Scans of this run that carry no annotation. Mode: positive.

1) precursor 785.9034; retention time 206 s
785.9106;1.000, 496.2521;0.429, 514.2607;0.302, 783.4139;0.263, 588.2972;0.260, 486.2724;0.203, 717.3361;0.168, 326.1474;0.158, 287.1385;0.155, 358.2043;0.153

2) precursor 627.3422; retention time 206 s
243.1335;1.000, 215.1367;0.748, 300.1539;0.521, 229.1207;0.375, 201.1230;0.321, 457.2320;0.257, 244.1334;0.220, 215.1051;0.195, 175.1172;0.195, 136.0770;0.190

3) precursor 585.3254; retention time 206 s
230.0777;1.000, 178.0744;0.453, 300.1917;0.267, 343.1610;0.235, 230.1512;0.214, 231.0788;0.194, 129.1058;0.175, 187.1066;0.170, 585.3253;0.145, 229.1546;0.143

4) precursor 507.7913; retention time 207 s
120.0839;1.000, 136.0787;0.859, 185.1287;0.536, 187.1071;0.535, 147.1144;0.444, 129.1048;0.426, 183.1480;0.421, 242.1529;0.399, 86.1010;0.387, 201.1227;0.375

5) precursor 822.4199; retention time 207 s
822.4216;1.000, 819.4236;0.489, 820.4304;0.317, 260.1965;0.130, 244.1301;0.109, 374.2004;0.100, 820.3561;0.089, 200.1057;0.087, 147.1143;0.086, 187.1074;0.084

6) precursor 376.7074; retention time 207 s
235.1185;1.000, 157.1365;0.397, 166.0603;0.256, 209.1036;0.251, 306.1537;0.209, 86.1012;0.208, 110.0749;0.199, 120.0826;0.197, 201.1264;0.170, 207.1252;0.160

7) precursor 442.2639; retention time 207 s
159.0940;1.000, 204.1353;0.363, 187.1445;0.354, 206.1171;0.270, 110.0745;0.179, 143.1216;0.174, 390.2148;0.162, 226.1183;0.153, 132.0819;0.146, 129.1052;0.142

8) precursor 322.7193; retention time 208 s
143.1199;1.000, 187.1453;0.865, 147.1151;0.502, 130.0892;0.333, 260.1983;0.333, 86.1013;0.292, 129.1054;0.279, 197.1256;0.170, 215.1413;0.169, 164.0736;0.160

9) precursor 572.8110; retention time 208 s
258.1081;1.000, 240.0986;0.902, 357.1756;0.762, 203.1227;0.608, 428.2151;0.366, 260.1964;0.282, 231.1175;0.273, 329.1804;0.271, 136.0787;0.258, 147.1156;0.210

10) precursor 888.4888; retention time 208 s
888.4934;1.000, 390.2139;0.152, 499.2859;0.052, 685.3647;0.047, 391.2145;0.039, 471.2888;0.034, 647.3547;0.031, 386.2000;0.025, 368.1871;0.022, 204.1364;0.022

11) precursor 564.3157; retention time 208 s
492.2923;1.000, 492.7932;0.518, 242.1141;0.483, 248.1613;0.444, 564.3201;0.390, 129.1054;0.184, 493.2979;0.181, 339.1654;0.175, 213.1605;0.170, 147.1142;0.158

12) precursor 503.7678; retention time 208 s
215.1393;1.000, 136.0782;0.963, 129.1060;0.638, 245.1480;0.562, 201.1228;0.541, 171.1157;0.522, 175.1219;0.481, 243.1357;0.481, 110.0766;0.471, 185.1650;0.445

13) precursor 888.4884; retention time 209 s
888.4952;1.000, 390.2140;0.141, 685.3798;0.052, 499.2944;0.051, 560.3253;0.042, 391.2131;0.041, 586.2972;0.040, 215.1385;0.038, 290.0867;0.037, 503.2890;0.037

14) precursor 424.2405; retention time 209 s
118.0901;1.000, 100.0800;0.609, 231.1689;0.311, 120.0837;0.286, 110.0730;0.184, 128.0745;0.148, 136.0778;0.116, 145.0987;0.099, 197.1322;0.090, 129.1064;0.086

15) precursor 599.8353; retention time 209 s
155.0833;1.000, 492.2922;0.640, 127.0878;0.566, 599.8372;0.395, 147.1158;0.371, 159.0795;0.349, 248.1595;0.329, 198.0880;0.272, 492.7948;0.266, 201.1260;0.260

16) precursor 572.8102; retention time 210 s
171.1510;1.000, 199.1455;0.641, 245.1127;0.615, 203.1207;0.600, 229.1541;0.503, 258.1091;0.472, 357.1729;0.452, 240.0962;0.423, 86.0999;0.416, 201.1257;0.405

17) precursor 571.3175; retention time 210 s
171.1510;1.000, 245.1121;0.964, 199.1440;0.665, 187.0727;0.536, 207.1108;0.487, 120.0856;0.441, 159.0763;0.439, 258.1084;0.429, 201.1213;0.405, 213.1584;0.387

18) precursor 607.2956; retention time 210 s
237.1234;1.000, 265.1177;0.783, 235.1186;0.262, 120.0840;0.206, 238.1278;0.168, 589.3297;0.135, 605.3112;0.130, 266.1208;0.129, 110.0737;0.127, 492.2909;0.127

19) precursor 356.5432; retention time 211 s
110.0754;1.000, 175.1204;0.649, 251.1518;0.616, 223.1543;0.421, 126.0580;0.364, 288.2029;0.269, 185.1643;0.260, 171.0801;0.246, 116.0751;0.246, 271.1745;0.205

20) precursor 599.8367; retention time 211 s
371.2267;1.000, 397.2065;0.500, 510.2906;0.301, 277.1547;0.290, 282.1802;0.280, 169.0982;0.206, 326.1716;0.195, 155.0839;0.193, 136.0766;0.168, 372.2301;0.155

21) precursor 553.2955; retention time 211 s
468.2432;1.000, 143.1210;0.987, 171.1139;0.941, 493.2006;0.521, 215.1420;0.462, 201.1271;0.443, 86.1019;0.432, 294.1800;0.418, 468.7408;0.410, 185.1298;0.409

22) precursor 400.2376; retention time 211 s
143.1204;1.000, 120.0844;0.979, 185.0927;0.352, 229.1554;0.346, 157.0994;0.274, 173.1289;0.248, 272.1707;0.231, 171.1140;0.213, 201.1231;0.203, 255.1464;0.199

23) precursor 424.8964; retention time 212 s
204.1341;1.000, 129.1051;0.619, 317.2168;0.536, 147.1150;0.313, 226.1185;0.290, 243.1413;0.244, 217.0818;0.229, 130.0901;0.192, 215.1355;0.190, 186.1224;0.182

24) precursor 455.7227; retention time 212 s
136.0772;1.000, 120.0835;0.859, 237.1246;0.838, 197.1281;0.653, 235.1183;0.609, 110.0753;0.565, 147.1138;0.421, 207.1218;0.371, 129.1073;0.348, 263.1376;0.314

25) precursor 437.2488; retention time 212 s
143.1206;1.000, 428.2596;0.848, 132.0694;0.723, 229.1539;0.676, 245.1488;0.673, 120.0859;0.587, 183.1521;0.578, 129.1054;0.488, 101.0737;0.473, 171.1151;0.471

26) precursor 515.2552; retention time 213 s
251.1200;1.000, 446.2592;0.426, 206.0998;0.275, 279.1144;0.254, 120.0839;0.226, 104.0569;0.172, 442.2738;0.156, 252.1234;0.156, 248.1599;0.135, 143.1195;0.130

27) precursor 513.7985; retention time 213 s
251.1206;1.000, 446.2584;0.457, 279.1169;0.284, 206.1000;0.244, 442.2776;0.209, 120.0842;0.188, 252.1241;0.164, 104.0565;0.163, 143.1199;0.149, 171.1145;0.105

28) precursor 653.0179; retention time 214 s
171.1144;1.000, 568.3444;0.750, 143.1201;0.697, 639.3827;0.355, 244.1641;0.352, 595.9831;0.274, 596.3176;0.263, 493.2043;0.260, 569.3452;0.223, 459.2394;0.193

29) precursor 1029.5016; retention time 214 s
1029.5083;1.000, 446.2553;0.236, 1026.5876;0.164, 1027.5975;0.140, 786.2981;0.074, 272.1624;0.073, 639.3358;0.071, 213.1261;0.070, 585.2908;0.065, 1026.5184;0.064

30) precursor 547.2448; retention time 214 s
120.0848;1.000, 129.1047;0.336, 284.1627;0.312, 147.1141;0.301, 201.1253;0.285, 110.0747;0.284, 263.1388;0.262, 213.0885;0.235, 157.1021;0.221, 185.1656;0.211

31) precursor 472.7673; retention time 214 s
428.2596;1.000, 242.1498;0.377, 86.1014;0.210, 429.2621;0.203, 259.1757;0.161, 175.1205;0.158, 411.2345;0.151, 232.1412;0.132, 169.1355;0.128, 197.1301;0.120

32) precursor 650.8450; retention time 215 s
650.8466;1.000, 171.1141;0.270, 568.3438;0.248, 143.1198;0.216, 595.9846;0.121, 596.3162;0.119, 244.1642;0.104, 639.3793;0.097, 230.0767;0.083, 569.3446;0.067

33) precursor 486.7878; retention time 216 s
147.1154;1.000, 314.1712;0.889, 246.1819;0.762, 129.1042;0.705, 185.0947;0.645, 185.1315;0.554, 130.0896;0.523, 212.1011;0.490, 140.0734;0.458, 256.1661;0.438

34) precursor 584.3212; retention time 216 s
183.1499;1.000, 211.1432;0.632, 479.2530;0.482, 479.7610;0.243, 249.1604;0.165, 136.0778;0.165, 184.1547;0.164, 120.0854;0.164, 424.2191;0.161, 308.1958;0.159

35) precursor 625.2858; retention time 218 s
622.0303;1.000, 237.1227;0.378, 265.1175;0.370, 245.1141;0.344, 623.0325;0.317, 270.1807;0.316, 383.2653;0.209, 263.1376;0.142, 625.2884;0.142, 156.0777;0.135

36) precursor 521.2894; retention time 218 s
231.1704;1.000, 118.0902;0.821, 259.1626;0.384, 120.0839;0.271, 263.1390;0.216, 206.1176;0.203, 136.0788;0.192, 110.0759;0.174, 116.0750;0.152, 183.1510;0.115

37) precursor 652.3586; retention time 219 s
171.1157;1.000, 143.1207;0.684, 568.3467;0.641, 244.1668;0.452, 639.3878;0.404, 569.3510;0.256, 401.7076;0.251, 493.2037;0.234, 331.1663;0.188, 231.0993;0.187

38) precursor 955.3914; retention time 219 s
894.3442;1.000, 786.2773;0.675, 917.3716;0.510, 804.2917;0.484, 895.3425;0.466, 715.2361;0.407, 545.1724;0.359, 632.2041;0.290, 430.1480;0.275, 733.2456;0.246

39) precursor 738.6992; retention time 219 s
439.2306;1.000, 420.2069;0.946, 666.3437;0.672, 560.2932;0.592, 439.7338;0.483, 495.7655;0.401, 425.2317;0.375, 560.7959;0.368, 519.2767;0.347, 305.1787;0.339

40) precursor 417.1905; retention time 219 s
110.0746;1.000, 136.0788;0.957, 237.1239;0.898, 156.0787;0.826, 120.0832;0.654, 86.1018;0.372, 207.1231;0.319, 243.1088;0.271, 187.1069;0.252, 217.1406;0.206

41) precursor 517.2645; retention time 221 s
215.1406;1.000, 251.1097;0.500, 150.0612;0.495, 435.1859;0.481, 136.0777;0.417, 326.1695;0.384, 243.1316;0.368, 197.1271;0.362, 120.0856;0.290, 286.1733;0.289

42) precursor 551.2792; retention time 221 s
263.1382;1.000, 287.1584;0.892, 259.1645;0.758, 230.0767;0.575, 146.0833;0.371, 86.1015;0.290, 201.1255;0.241, 136.0775;0.205, 129.1059;0.199, 116.0741;0.189

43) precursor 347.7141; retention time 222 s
251.1501;1.000, 223.1559;0.773, 110.0743;0.555, 344.1736;0.321, 86.1006;0.316, 178.1331;0.274, 132.1048;0.197, 224.1553;0.167, 302.1581;0.151, 268.1770;0.128

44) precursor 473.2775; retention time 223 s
120.0841;1.000, 143.1207;0.608, 171.1143;0.466, 314.6917;0.337, 331.2074;0.196, 185.0931;0.187, 444.2889;0.164, 298.1746;0.124, 175.1212;0.121, 201.1233;0.103

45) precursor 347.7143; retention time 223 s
251.1506;1.000, 223.1557;0.659, 110.0757;0.501, 178.1358;0.303, 344.1711;0.224, 86.1014;0.168, 302.1592;0.141, 252.1488;0.140, 132.1045;0.121, 120.0836;0.102

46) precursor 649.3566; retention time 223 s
284.1964;1.000, 143.1208;0.896, 171.1131;0.854, 495.2909;0.482, 187.0732;0.421, 371.2285;0.405, 169.0987;0.395, 494.9572;0.392, 529.2999;0.376, 268.1668;0.358

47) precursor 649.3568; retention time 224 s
494.9544;1.000, 143.1205;0.800, 284.1967;0.788, 495.2889;0.674, 171.1146;0.646, 169.0993;0.541, 268.1661;0.419, 169.1349;0.419, 371.2259;0.391, 643.8699;0.323

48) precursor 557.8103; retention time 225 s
217.1384;1.000, 245.1301;0.608, 486.2899;0.509, 229.1557;0.504, 201.1245;0.464, 120.0836;0.456, 215.1388;0.442, 228.1315;0.291, 272.1234;0.282, 185.1322;0.271

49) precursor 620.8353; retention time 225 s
200.1395;1.000, 341.2165;0.796, 228.1350;0.459, 300.1530;0.368, 171.1144;0.337, 143.1211;0.260, 201.1238;0.251, 286.1389;0.226, 559.3187;0.219, 244.1666;0.193

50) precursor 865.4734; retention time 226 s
865.4797;1.000, 284.1939;0.471, 863.4536;0.407, 542.2811;0.403, 371.2221;0.402, 658.3470;0.396, 862.4351;0.337, 529.2948;0.257, 443.2152;0.250, 863.3931;0.218

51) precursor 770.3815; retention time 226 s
661.3348;1.000, 357.2471;0.542, 770.3862;0.532, 661.8336;0.506, 662.3328;0.347, 613.2980;0.347, 768.3564;0.255, 147.0769;0.226, 215.1425;0.219, 187.1423;0.196

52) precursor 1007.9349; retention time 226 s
573.2288;1.000, 234.1464;0.757, 999.4305;0.754, 998.9230;0.743, 420.2248;0.692, 999.9308;0.639, 793.3156;0.608, 387.1498;0.606, 630.2524;0.538, 794.3153;0.496

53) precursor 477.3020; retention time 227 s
199.1810;1.000, 227.1749;0.964, 187.1439;0.358, 284.1234;0.305, 215.1395;0.253, 263.1380;0.227, 397.2064;0.206, 120.0843;0.149, 200.1845;0.133, 228.1804;0.122

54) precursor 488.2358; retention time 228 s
166.0520;1.000, 138.0574;0.322, 108.0494;0.146, 170.1186;0.123, 120.0850;0.112, 217.1332;0.106, 295.1657;0.103, 122.0627;0.103, 488.2376;0.098, 216.1149;0.095

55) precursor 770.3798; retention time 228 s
429.2732;1.000, 661.8333;0.853, 357.2480;0.821, 201.1248;0.697, 661.3378;0.694, 662.8307;0.536, 229.1548;0.507, 614.3295;0.490, 768.4443;0.461, 303.1642;0.438

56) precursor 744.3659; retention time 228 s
529.2809;1.000, 247.1116;0.637, 741.4068;0.480, 742.4177;0.454, 402.1595;0.331, 515.2417;0.305, 283.1735;0.247, 531.2737;0.229, 215.1379;0.192, 187.1070;0.191

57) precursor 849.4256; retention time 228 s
359.2027;1.000, 399.2243;0.309, 847.4466;0.282, 458.2672;0.254, 270.1793;0.246, 735.3719;0.198, 360.2066;0.184, 542.2882;0.145, 807.9981;0.131, 849.4338;0.127

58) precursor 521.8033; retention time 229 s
120.0839;1.000, 171.1150;0.583, 143.1208;0.501, 428.2635;0.384, 363.2182;0.298, 218.1021;0.233, 329.1911;0.193, 436.7523;0.166, 185.0940;0.161, 331.1857;0.146

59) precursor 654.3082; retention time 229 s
136.0782;1.000, 159.0933;0.331, 654.3109;0.217, 233.1277;0.210, 637.2574;0.205, 147.0792;0.197, 331.1872;0.159, 398.7184;0.157, 199.1839;0.153, 261.1241;0.149

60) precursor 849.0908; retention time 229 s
359.2046;1.000, 847.4274;0.386, 846.4552;0.325, 458.2707;0.272, 807.9973;0.266, 229.1181;0.265, 215.1377;0.260, 845.4487;0.245, 360.2023;0.222, 399.2183;0.209

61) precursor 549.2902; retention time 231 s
146.0834;1.000, 259.1647;0.479, 120.0837;0.321, 116.0754;0.270, 129.1057;0.266, 157.0968;0.224, 263.1374;0.212, 287.1586;0.207, 110.0730;0.203, 187.1061;0.201

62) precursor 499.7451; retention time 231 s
201.1237;1.000, 136.0785;0.214, 278.1523;0.173, 229.1177;0.147, 380.1448;0.136, 147.1154;0.105, 202.1270;0.087, 86.1019;0.070, 391.2359;0.066, 141.1057;0.054

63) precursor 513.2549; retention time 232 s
120.0840;1.000, 201.1226;0.625, 86.1026;0.380, 173.0944;0.376, 187.1049;0.369, 215.1038;0.332, 201.0883;0.329, 110.0750;0.316, 175.1212;0.287, 437.2152;0.284

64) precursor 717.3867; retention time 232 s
299.1701;1.000, 272.1588;0.760, 197.1277;0.269, 136.0780;0.260, 171.1136;0.207, 419.2237;0.205, 201.1219;0.195, 101.0760;0.195, 298.1753;0.186, 446.2373;0.183

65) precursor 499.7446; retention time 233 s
201.1237;1.000, 136.0780;0.226, 380.1436;0.168, 278.1531;0.160, 202.1263;0.110, 229.1183;0.108, 217.0804;0.100, 147.1153;0.088, 183.1133;0.058, 279.0959;0.053

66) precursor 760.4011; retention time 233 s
760.4044;1.000, 500.2438;0.348, 419.1935;0.307, 518.2572;0.212, 332.1589;0.183, 758.4066;0.180, 203.1074;0.172, 185.0931;0.124, 215.1382;0.121, 575.2842;0.116

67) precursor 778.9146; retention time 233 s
778.9182;1.000, 498.2534;0.961, 603.2969;0.845, 403.1800;0.652, 385.1704;0.622, 516.2650;0.510, 298.1389;0.493, 585.2878;0.421, 316.1476;0.368, 416.2597;0.300

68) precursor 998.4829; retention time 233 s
998.4919;1.000, 608.2683;0.177, 303.1672;0.148, 721.3430;0.144, 263.1389;0.139, 554.3002;0.126, 391.2395;0.125, 201.1220;0.107, 477.2861;0.104, 485.2308;0.102

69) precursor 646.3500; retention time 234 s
213.1588;1.000, 185.1667;0.734, 326.2424;0.394, 201.1272;0.339, 243.1330;0.236, 233.1666;0.233, 215.1383;0.220, 646.3519;0.195, 136.0780;0.192, 244.1645;0.175

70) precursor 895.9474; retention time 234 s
895.9550;1.000, 380.1446;0.585, 493.2302;0.499, 475.2263;0.329, 494.2330;0.220, 689.3645;0.133, 381.1470;0.122, 465.2312;0.108, 650.3386;0.099, 893.4042;0.098

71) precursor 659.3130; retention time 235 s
215.1394;1.000, 136.0789;0.888, 229.1196;0.335, 251.1028;0.239, 201.1237;0.226, 159.0954;0.152, 147.1157;0.151, 211.1465;0.148, 233.1278;0.148, 469.2627;0.148

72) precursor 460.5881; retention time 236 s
207.1131;1.000, 120.0846;0.898, 244.1651;0.485, 235.1076;0.438, 277.1181;0.308, 129.1057;0.308, 244.1297;0.288, 215.1388;0.272, 249.1231;0.248, 159.1161;0.237

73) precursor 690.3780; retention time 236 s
690.3775;1.000, 244.1656;0.661, 120.0837;0.271, 263.1401;0.257, 463.2205;0.224, 589.3026;0.197, 277.1211;0.195, 688.3875;0.161, 187.1098;0.155, 316.1699;0.155

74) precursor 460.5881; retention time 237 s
207.1129;1.000, 244.1648;0.656, 235.1073;0.579, 120.0844;0.556, 215.1394;0.355, 244.1285;0.317, 277.1200;0.239, 159.1134;0.239, 129.1062;0.202, 180.1049;0.189

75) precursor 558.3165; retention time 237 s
173.1299;1.000, 201.1241;0.765, 445.2771;0.381, 86.1021;0.373, 185.1323;0.260, 120.0839;0.255, 187.1087;0.254, 556.2876;0.246, 215.0986;0.227, 242.1490;0.217

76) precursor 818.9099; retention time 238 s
818.9147;1.000, 470.2578;0.525, 815.4459;0.328, 816.4531;0.284, 815.9595;0.230, 616.3058;0.229, 816.9412;0.198, 244.1624;0.161, 517.2496;0.157, 471.2618;0.137

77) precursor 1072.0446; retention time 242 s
1072.0525;1.000, 516.3354;0.169, 651.3467;0.102, 672.3812;0.091, 213.1193;0.089, 1068.0312;0.089, 1069.4786;0.077, 704.3024;0.076, 517.3381;0.076, 1067.9619;0.073

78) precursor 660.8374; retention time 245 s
201.1258;1.000, 173.1303;0.970, 316.1504;0.891, 587.3488;0.517, 215.1375;0.285, 263.1392;0.276, 474.2619;0.264, 243.1333;0.253, 401.2024;0.245, 317.1560;0.231

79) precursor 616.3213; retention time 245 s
171.1518;1.000, 314.1716;0.741, 199.1466;0.706, 86.1019;0.283, 201.1270;0.222, 263.1383;0.198, 229.1222;0.184, 305.1815;0.181, 229.1517;0.156, 436.2249;0.145

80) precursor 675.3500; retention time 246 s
215.1396;1.000, 310.2085;0.546, 187.1455;0.443, 197.1271;0.353, 673.3463;0.293, 129.1052;0.209, 120.0853;0.193, 672.3727;0.186, 171.1119;0.179, 233.1008;0.176

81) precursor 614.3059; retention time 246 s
171.1499;1.000, 199.1450;0.505, 314.1750;0.291, 185.1292;0.184, 263.1440;0.182, 270.1839;0.181, 215.1411;0.175, 84.0890;0.174, 427.2491;0.172, 229.1216;0.167

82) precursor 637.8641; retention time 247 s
227.1761;1.000, 326.2422;0.589, 199.1817;0.554, 425.3117;0.236, 228.1789;0.176, 327.2448;0.137, 199.1451;0.112, 171.1510;0.104, 397.3129;0.081, 588.3735;0.081

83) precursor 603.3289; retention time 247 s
199.1813;1.000, 244.1648;0.635, 227.1720;0.418, 229.1534;0.311, 263.1411;0.306, 229.1218;0.244, 357.2508;0.200, 342.1977;0.190, 323.1600;0.173, 201.1205;0.167

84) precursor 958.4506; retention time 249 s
385.1685;1.000, 357.1747;0.421, 403.1841;0.323, 339.1701;0.259, 367.1571;0.232, 286.1067;0.231, 358.1754;0.180, 217.0827;0.172, 386.1767;0.170, 263.1330;0.157

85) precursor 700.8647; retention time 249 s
215.1417;1.000, 666.3527;0.881, 243.1339;0.673, 454.1907;0.658, 667.3522;0.469, 260.1579;0.451, 303.1745;0.439, 175.1184;0.392, 699.3520;0.375, 298.1433;0.357

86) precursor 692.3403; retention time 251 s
130.0685;1.000, 159.0938;0.901, 187.1460;0.335, 147.1150;0.254, 260.1989;0.206, 235.1181;0.193, 373.2788;0.155, 504.3261;0.149, 330.1625;0.147, 120.0836;0.130

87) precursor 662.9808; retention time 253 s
230.1125;1.000, 195.0765;0.288, 119.0836;0.230, 202.1191;0.192, 231.1178;0.167, 120.0841;0.161, 263.1355;0.153, 171.1141;0.103, 229.1530;0.102, 199.1106;0.091

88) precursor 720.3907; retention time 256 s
328.2229;1.000, 329.2238;0.273, 263.1389;0.206, 197.1318;0.171, 169.1352;0.151, 480.2774;0.135, 173.1305;0.134, 86.1029;0.126, 342.2015;0.120, 343.2007;0.112

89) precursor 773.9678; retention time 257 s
455.2606;1.000, 773.9694;0.991, 342.1746;0.907, 325.1508;0.740, 244.1663;0.737, 438.2351;0.353, 480.2795;0.319, 327.2001;0.281, 456.2644;0.275, 314.1774;0.271

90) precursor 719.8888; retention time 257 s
328.2223;1.000, 171.1127;0.524, 197.1297;0.474, 143.1200;0.461, 286.1426;0.408, 284.1928;0.333, 329.2230;0.317, 371.1933;0.263, 480.2747;0.240, 169.1368;0.227

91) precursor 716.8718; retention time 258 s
171.1135;1.000, 286.1406;0.828, 357.1753;0.548, 143.1199;0.477, 470.2582;0.271, 371.1907;0.238, 328.2205;0.223, 716.8798;0.175, 300.1541;0.174, 442.2624;0.169

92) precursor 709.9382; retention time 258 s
214.1186;1.000, 327.2011;0.476, 244.1662;0.342, 299.2069;0.289, 546.8425;0.190, 547.3418;0.141, 215.1240;0.134, 300.2101;0.096, 328.2021;0.089, 357.2476;0.086

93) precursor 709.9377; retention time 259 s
214.1188;1.000, 327.2011;0.466, 244.1654;0.285, 546.8422;0.248, 299.2070;0.247, 547.3431;0.107, 186.1236;0.106, 215.1224;0.085, 709.9458;0.082, 357.2485;0.074

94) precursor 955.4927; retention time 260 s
173.1308;1.000, 201.1239;0.514, 480.2791;0.138, 201.0869;0.107, 441.1966;0.107, 174.1345;0.101, 953.5201;0.083, 375.2324;0.078, 442.2028;0.072, 173.0908;0.072

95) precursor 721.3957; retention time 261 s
245.1318;1.000, 215.1403;0.553, 217.1353;0.536, 441.2558;0.437, 120.0861;0.385, 187.1448;0.369, 173.1295;0.350, 459.2640;0.313, 310.2131;0.302, 358.2135;0.275

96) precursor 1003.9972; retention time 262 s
1004.0075;1.000, 442.2773;0.344, 493.2743;0.265, 232.1402;0.205, 511.2853;0.190, 480.2697;0.182, 443.2862;0.163, 494.2876;0.158, 175.1156;0.155, 516.3016;0.138

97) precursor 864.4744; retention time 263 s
864.4820;1.000, 242.1476;0.352, 355.2292;0.327, 554.3296;0.256, 214.1568;0.236, 263.1380;0.203, 480.2913;0.182, 201.1256;0.162, 668.3768;0.159, 466.2609;0.158

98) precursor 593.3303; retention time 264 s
468.2466;1.000, 593.3296;0.710, 345.1794;0.683, 470.2637;0.422, 469.2499;0.305, 344.1698;0.274, 471.2651;0.166, 343.1620;0.152, 346.1794;0.103, 206.1188;0.091

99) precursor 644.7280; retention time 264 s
244.1647;1.000, 212.1045;0.742, 296.1967;0.413, 325.1866;0.389, 86.1015;0.343, 640.4357;0.316, 201.1243;0.301, 357.2452;0.276, 173.1296;0.231, 385.2394;0.231

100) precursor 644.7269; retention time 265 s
244.1649;1.000, 212.1045;0.492, 357.2479;0.346, 546.8391;0.335, 640.4380;0.298, 201.1233;0.281, 296.1936;0.207, 547.3442;0.199, 314.2042;0.176, 385.2440;0.176

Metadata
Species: Mus musculus
Instrument: maXis 4G
Study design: Mice were gavaged with vehicle or bile acids (glycocholic, taurocholic, a mix of novel phenylalanocholic, leucocholic and tyrosocholic acids, and PLT). Feces, blood and gut and liver tissues were sampled to follow bile acid metabolism and distribution.
Material: caecum
Treatment: taurocholic acid gavage
Extract: methanol-water (7:3)
Study: Bile acids gavage experiment
Tags: bile acids, mice
